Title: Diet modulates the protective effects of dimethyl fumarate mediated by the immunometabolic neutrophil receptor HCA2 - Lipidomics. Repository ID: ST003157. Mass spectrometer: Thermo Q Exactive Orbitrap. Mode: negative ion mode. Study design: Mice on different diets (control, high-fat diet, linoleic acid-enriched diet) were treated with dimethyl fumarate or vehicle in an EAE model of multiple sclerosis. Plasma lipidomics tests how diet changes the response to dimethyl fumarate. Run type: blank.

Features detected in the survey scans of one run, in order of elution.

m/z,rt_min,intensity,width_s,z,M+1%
1273.765,23.97,2.3e4,25,-,-
1390.210,23.97,2.1e4,22,-,-
1260.744,23.97,2.1e4,13,-,-
1213.993,23.97,1.8e4,7,-,-
1150.798,23.99,3.7e4,27,-,-
1333.144,23.99,3.2e4,22,-,-
1139.807,23.99,3.1e4,45,-,-
1476.722,23.99,2.4e4,15,-,-
1354.760,23.99,2.2e4,21,-,-
1316.784,23.99,2.2e4,17,-,-
1138.929,23.99,2.1e4,17,-,-
1127.784,23.99,1.9e4,12,-,-
1100.799,24.02,4.0e4,122,-,-
733.463,24.02,3.5e4,17,-,-
1268.055,24.02,2.6e4,17,-,-
1379.176,24.02,2.5e4,24,-,-
816.554,24.02,2.5e4,24,-,-
649.368,24.02,2.4e4,30,-,-
700.442,24.02,2.4e4,21,-,-
761.494,24.02,2.2e4,18,-,-
827.357,24.02,2.2e4,19,-,-
672.907,24.02,2.2e4,138,-,-
808.881,24.02,2.1e4,131,-,-
733.873,24.02,2.1e4,8,-,-
1106.313,24.02,2.0e4,10,-,-
834.908,24.02,1.9e4,20,-,-
865.839,24.02,1.9e4,21,-,-
1251.052,24.02,1.9e4,17,-,-
1195.765,24.02,1.9e4,14,-,-
1363.177,24.02,1.8e4,14,-,-
1012.327,24.02,1.8e4,15,-,-
1389.208,24.04,2.2e4,24,-,-
1044.753,24.04,2.1e4,15,-,-
1167.799,24.04,1.9e4,20,-,-
984.841,24.06,3.2e4,136,-,-
937.838,24.06,3.0e4,110,-,-
962.832,24.08,4.9e4,61,-,-
594.883,24.08,3.5e4,116,-,-
1147.816,24.08,3.2e4,93,-,-
801.862,24.08,2.7e4,47,-,-
965.824,24.08,2.2e4,17,-,-
1554.736,24.08,2.0e4,26,-,-
755.880,24.10,5.0e4,266,-,-
1138.784,24.10,3.2e4,84,-,-
971.327,24.10,2.4e4,11,-,-
740.893,24.10,2.2e4,66,-,-
685.866,24.10,2.2e4,26,-,-
672.861,24.10,2.1e4,5,-,-
1394.722,24.13,2.4e4,22,-,-
1175.791,24.15,2.4e4,46,-,-
966.818,24.15,2.4e4,19,-,-
978.333,24.17,2.9e4,7,-,-
935.799,24.17,2.5e4,23,-,-
1005.320,24.19,2.3e4,9,1,79
929.338,24.19,1.9e4,26,-,-
769.089,24.22,7.4e4,451,1,29
964.825,24.22,3.7e4,105,-,-
783.835,24.22,3.5e4,89,-,-
1337.759,24.22,2.5e4,14,-,-
829.847,24.22,2.2e4,24,-,-
974.816,24.22,2.1e4,29,-,-
861.349,24.22,1.8e4,14,-,-
1217.777,24.24,3.7e4,151,-,-
1248.790,24.24,2.6e4,8,-,-
1070.794,24.24,2.5e4,34,-,-
1432.777,24.24,2.0e4,16,-,-
796.930,24.24,1.8e4,24,-,-
1068.797,24.27,7.6e4,367,-,-
731.883,24.27,5.3e4,22,-,-
930.834,24.27,4.5e4,97,-,-
835.856,24.27,3.4e4,119,-,-
1241.023,24.27,2.5e4,9,-,-
674.886,24.27,2.5e4,152,-,-
1067.806,24.27,2.4e4,21,-,-
990.783,24.27,2.2e4,13,-,-
761.859,24.27,2.0e4,20,-,-
824.822,24.27,2.0e4,10,-,-
1081.802,24.29,4.8e4,99,-,-
1241.785,24.29,3.7e4,32,-,-
1408.737,24.29,2.8e4,50,-,-
1025.855,24.29,2.7e4,21,-,-
1012.842,24.29,2.3e4,17,-,-
1042.803,24.29,2.0e4,16,-,-
925.818,24.29,2.0e4,10,-,-
1003.833,24.32,5.4e4,99,-,-
1039.818,24.32,3.7e4,172,-,-
1109.897,24.32,2.8e4,55,-,-
1446.267,24.32,2.5e4,9,-,-
808.838,24.32,2.4e4,46,-,-
867.811,24.32,2.3e4,46,-,-
1055.056,24.32,2.3e4,11,-,-
1044.753,24.32,2.2e4,19,-,-
869.086,24.32,2.1e4,16,-,-
944.854,24.32,2.1e4,14,-,-
606.896,24.32,2.1e4,9,-,-
397.227,24.32,2.0e4,21,-,-
753.853,24.34,3.8e4,33,-,-
742.874,24.34,3.3e4,162,-,-
1191.761,24.34,2.5e4,11,-,-
922.796,24.34,2.3e4,13,-,-
1101.798,24.34,2.0e4,16,-,-
1169.789,24.34,1.8e4,13,-,-
997.830,24.36,6.2e4,352,-,-
760.862,24.36,3.8e4,103,-,-
1202.783,24.36,3.7e4,56,-,-
1205.774,24.36,2.9e4,13,-,-
1166.793,24.36,2.8e4,36,-,-
672.861,24.36,2.8e4,21,-,-
1231.790,24.36,2.5e4,36,-,-
1299.779,24.36,2.3e4,16,-,-
634.117,24.36,2.0e4,7,-,-
379.156,24.36,1.9e4,31,-,-
1114.813,24.39,2.3e4,13,-,-
1109.027,24.39,2.2e4,27,-,-
808.365,24.39,2.1e4,39,-,-
639.857,24.39,2.0e4,27,-,-
901.851,24.41,4.8e4,39,-,-
969.838,24.41,4.5e4,133,2,65
878.850,24.41,4.1e4,185,-,-
923.823,24.41,3.3e4,113,-,-
855.835,24.41,3.3e4,134,-,-
1106.803,24.41,3.0e4,72,1,73
1540.721,24.41,3.0e4,50,-,-
842.787,24.41,2.2e4,53,-,-
767.363,24.41,2.2e4,21,-,-
1268.054,24.41,2.2e4,11,-,-
725.376,24.41,1.9e4,18,-,-
1389.207,24.43,2.4e4,8,-,-
498.142,24.43,1.7e4,11,-,-
715.848,24.45,3.2e4,217,-,-
1168.789,24.45,2.4e4,16,-,-
1012.329,24.45,2.3e4,13,-,-
963.023,24.45,2.1e4,15,-,-
987.068,24.47,3.0e4,263,-,-
869.849,24.47,2.6e4,10,-,-
1248.793,24.50,3.1e4,13,-,-
1297.083,24.50,2.1e4,12,-,-
1544.708,24.50,2.0e4,11,-,-
1337.765,24.52,2.5e4,9,-,-
1004.333,24.52,2.4e4,21,-,-
1026.814,24.52,2.2e4,11,-,-
701.481,24.52,2.0e4,16,-,-
966.740,24.52,1.8e4,18,-,-
1033.809,24.54,2.7e4,18,-,-
864.918,24.54,2.5e4,32,-,-
1080.314,24.54,2.5e4,16,-,-
460.331,24.54,2.4e4,71,-,-
889.828,24.54,2.2e4,17,-,-
1417.238,24.57,3.4e4,19,-,-
834.364,24.57,2.5e4,15,-,-
728.473,24.57,2.5e4,35,-,-
657.866,24.57,2.5e4,14,-,-
799.824,24.57,2.4e4,20,-,-
1267.051,24.57,2.4e4,18,-,-
978.334,24.57,2.1e4,32,-,-
827.586,24.57,2.0e4,20,-,-
945.826,24.59,6.0e4,453,-,-
1305.111,24.59,3.8e4,225,-,-
1361.175,24.59,3.4e4,79,1,61
1138.928,24.59,2.4e4,65,-,-
1299.774,24.59,2.3e4,29,-,-
937.073,24.59,2.0e4,16,-,-
847.813,24.59,2.0e4,43,-,-
690.881,24.61,6.1e4,21,-,-
833.863,24.61,5.4e4,163,-,-
1030.819,24.61,4.1e4,86,-,-
787.847,24.61,3.9e4,96,-,-
1123.774,24.61,3.2e4,22,-,-
1269.775,24.61,2.8e4,48,-,-
704.897,24.61,2.6e4,27,-,-
1191.764,24.61,2.5e4,13,-,-
1419.243,24.61,2.4e4,27,-,-
1221.017,24.64,5.8e4,130,-,-
1106.312,24.64,3.1e4,38,-,-
1390.208,24.64,3.0e4,24,-,-
1295.083,24.64,2.9e4,31,-,-
685.866,24.64,2.6e4,21,-,-
1530.361,24.64,2.4e4,12,-,-
1435.241,24.64,2.3e4,14,-,-
844.585,24.64,2.3e4,48,-,-
799.554,24.64,2.2e4,14,-,-
1502.335,24.64,2.2e4,6,-,-
480.954,24.64,2.2e4,61,-,-
1273.765,24.64,2.1e4,17,-,-
817.557,24.64,2.0e4,13,-,-
1055.055,24.64,2.0e4,17,-,-
1260.742,24.64,1.9e4,24,-,-
1100.862,24.64,1.8e4,17,-,-
1126.896,24.66,4.8e4,79,-,-
1249.049,24.66,4.7e4,20,-,-
916.630,24.66,3.0e4,299,-,-
1005.825,24.66,2.9e4,31,-,-
1046.320,24.66,2.4e4,45,-,-
672.446,24.66,2.2e4,25,-,-
1193.991,24.69,5.6e4,109,-,-
1278.084,24.69,4.4e4,47,-,-
1239.021,24.69,4.0e4,101,1,80
1269.053,24.69,2.7e4,24,-,-
1012.327,24.69,2.6e4,15,-,-
1283.787,24.69,2.4e4,12,-,-
